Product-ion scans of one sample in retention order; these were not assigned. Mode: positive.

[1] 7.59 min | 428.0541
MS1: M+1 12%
97.030 | 3
136.066 | 100
245.059 | 4
348.087 | 11

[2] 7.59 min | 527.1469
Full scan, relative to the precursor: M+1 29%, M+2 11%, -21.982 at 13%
136.066 | 4
146.986 | 7
206.063 | 100

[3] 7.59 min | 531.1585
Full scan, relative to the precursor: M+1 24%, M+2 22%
184.080 | 100
206.061 | 17

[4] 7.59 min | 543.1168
70.066 | 4
104.110 | 7
136.064 | 4
162.958 | 7
184.076 | 35
222.036 | 100
351.077 | 4
369.082 | 7
396.061 | 5

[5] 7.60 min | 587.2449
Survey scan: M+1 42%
180.092 | 100
184.080 | 3
206.061 | 13
222.040 | 5
489.068 | 3
493.079 | 3
551.102 | 5

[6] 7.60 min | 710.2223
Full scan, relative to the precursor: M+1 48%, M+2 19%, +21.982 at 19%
76.066 | 2
80.997 | 2
104.108 | 24
125.890 | 2
138.895 | 2
146.993 | 4
180.094 | 10
206.063 | 8
265.255 | 4
389.138 | 100

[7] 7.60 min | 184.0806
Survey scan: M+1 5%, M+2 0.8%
45.036 | 13
60.084 | 12
71.076 | 34
80.977 | 3
86.100 | 99
98.989 | 58
104.113 | 6
125.005 | 100
166.071 | 4
184.082 | 3

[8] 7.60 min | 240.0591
45.035 | 2
56.051 | 3
60.084 | 8
71.075 | 27
86.100 | 100
98.989 | 46
104.113 | 6
125.005 | 86
166.071 | 5
184.078 | 3

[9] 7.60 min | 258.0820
56.053 | 5
58.066 | 3
60.085 | 5
84.046 | 5
86.099 | 20
98.983 | 10
104.110 | 100
125.002 | 28
166.072 | 5
184.086 | 8

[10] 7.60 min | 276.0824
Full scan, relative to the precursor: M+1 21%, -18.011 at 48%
84.047 | 100
102.058 | 26
104.114 | 26
111.015 | 26
118.922 | 39
124.999 | 26
129.022 | 26
136.934 | 26
139.003 | 26
152.035 | 39

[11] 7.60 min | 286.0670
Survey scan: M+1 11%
60.081 | 12
84.047 | 12
85.029 | 12
86.098 | 100
166.963 | 19
176.039 | 19
184.971 | 19
194.050 | 19
209.009 | 92
268.087 | 19

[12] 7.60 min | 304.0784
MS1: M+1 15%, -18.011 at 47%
60.080 | 8
84.046 | 5
86.099 | 47
125.004 | 22
146.986 | 32
166.054 | 9
184.078 | 100
194.054 | 8
206.063 | 10
212.057 | 6

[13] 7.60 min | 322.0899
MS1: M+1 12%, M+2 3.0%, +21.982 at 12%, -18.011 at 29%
84.047 | 54
102.056 | 19
130.053 | 20
156.032 | 15
166.056 | 17
176.037 | 11
194.052 | 100
212.063 | 94
222.047 | 12
240.060 | 14

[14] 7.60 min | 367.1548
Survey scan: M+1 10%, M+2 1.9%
86.099 | 4
104.110 | 16
184.080 | 100

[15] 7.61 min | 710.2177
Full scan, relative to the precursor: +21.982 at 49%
86.099 | 4
104.110 | 18
125.002 | 3
184.082 | 100
389.138 | 7

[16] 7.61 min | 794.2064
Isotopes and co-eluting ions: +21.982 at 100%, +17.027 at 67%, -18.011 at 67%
104.110 | 9
135.004 | 5
144.852 | 5
152.869 | 5
184.078 | 57
306.793 | 9
367.157 | 100
389.138 | 54
396.072 | 9
598.131 | 9

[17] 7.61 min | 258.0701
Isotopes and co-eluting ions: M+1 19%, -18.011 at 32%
56.053 | 11
60.082 | 14
84.047 | 4
86.099 | 32
98.979 | 8
104.110 | 100
125.004 | 33
166.063 | 5
184.080 | 11
194.060 | 3

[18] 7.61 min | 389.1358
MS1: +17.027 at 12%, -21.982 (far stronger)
86.096 | 8
104.110 | 25
111.047 | 3
122.075 | 12
128.074 | 3
146.985 | 31
152.057 | 24
206.061 | 100
225.125 | 5
268.052 | 4

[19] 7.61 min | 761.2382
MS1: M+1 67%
86.099 | 50
104.110 | 100
146.985 | 75
184.091 | 75
206.065 | 75
367.149 | 100
432.106 | 50
500.691 | 50
565.109 | 100
703.737 | 50

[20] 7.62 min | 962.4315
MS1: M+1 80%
58.888 | 3
110.908 | 3
166.056 | 3
204.093 | 4
367.154 | 4
399.194 | 3
435.217 | 4
473.850 | 3
528.227 | 5
962.439 | 100

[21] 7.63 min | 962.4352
104.108 | 1
184.080 | 2
204.089 | 4
366.156 | 2
367.149 | 3
368.159 | 1
435.237 | 6
528.220 | 9
800.385 | 4
962.434 | 100

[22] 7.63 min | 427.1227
72.082 | 3
86.099 | 12
104.110 | 4
184.975 | 3
198.094 | 2
244.050 | 100
350.035 | 18
368.049 | 18
409.113 | 7
427.124 | 4

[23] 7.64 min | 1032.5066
233.160 | 22
244.048 | 65
988.471 | 26
988.798 | 44
989.151 | 14
1020.495 | 15
1026.173 | 14
1026.497 | 48
1026.848 | 33
1032.508 | 100

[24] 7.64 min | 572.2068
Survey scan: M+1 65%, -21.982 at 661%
86.095 | 5
104.108 | 33
146.984 | 3
184.080 | 100
206.063 | 27
246.070 | 5
305.148 | 23
360.154 | 5
389.135 | 67
443.094 | 5

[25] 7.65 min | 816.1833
70.068 | 4
86.099 | 4
104.111 | 10
113.936 | 4
184.080 | 25
367.154 | 100
389.138 | 13
469.102 | 17
799.220 | 6
816.179 | 29

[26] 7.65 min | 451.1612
104.111 | 14
130.050 | 7
136.064 | 7
170.947 | 7
177.040 | 7
200.938 | 18
251.100 | 11
268.084 | 100
392.079 | 11
451.162 | 11

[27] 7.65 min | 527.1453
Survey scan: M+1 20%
146.984 | 8
184.079 | 3
206.063 | 100
220.038 | 3
398.085 | 4

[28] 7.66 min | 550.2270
104.109 | 35
177.040 | 3
184.081 | 25
287.187 | 3
367.154 | 100
421.101 | 3
475.111 | 2

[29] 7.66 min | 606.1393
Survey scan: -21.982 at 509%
70.067 | 3
104.114 | 3
184.079 | 12
333.035 | 5
367.151 | 15
477.089 | 32
506.117 | 8
588.130 | 5
589.125 | 4
606.145 | 100

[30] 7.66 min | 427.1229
72.082 | 3
86.099 | 13
104.111 | 4
244.052 | 100
350.038 | 17
368.051 | 20
409.110 | 9
427.124 | 5

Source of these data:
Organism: Homo sapiens
Acquired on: ABI Sciex 6600 TripleTOF
Material: breast cancer cells
Strain: MCF-7
Genotype: wild type
This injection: chromatography: Reversed phase; ACQUITY UPLC BEH Amide (100 x 2.1mm,1.7um)
Data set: Untargeted metabolomic profile in control and YEATS4 knockdown MCF-7 cells
Repository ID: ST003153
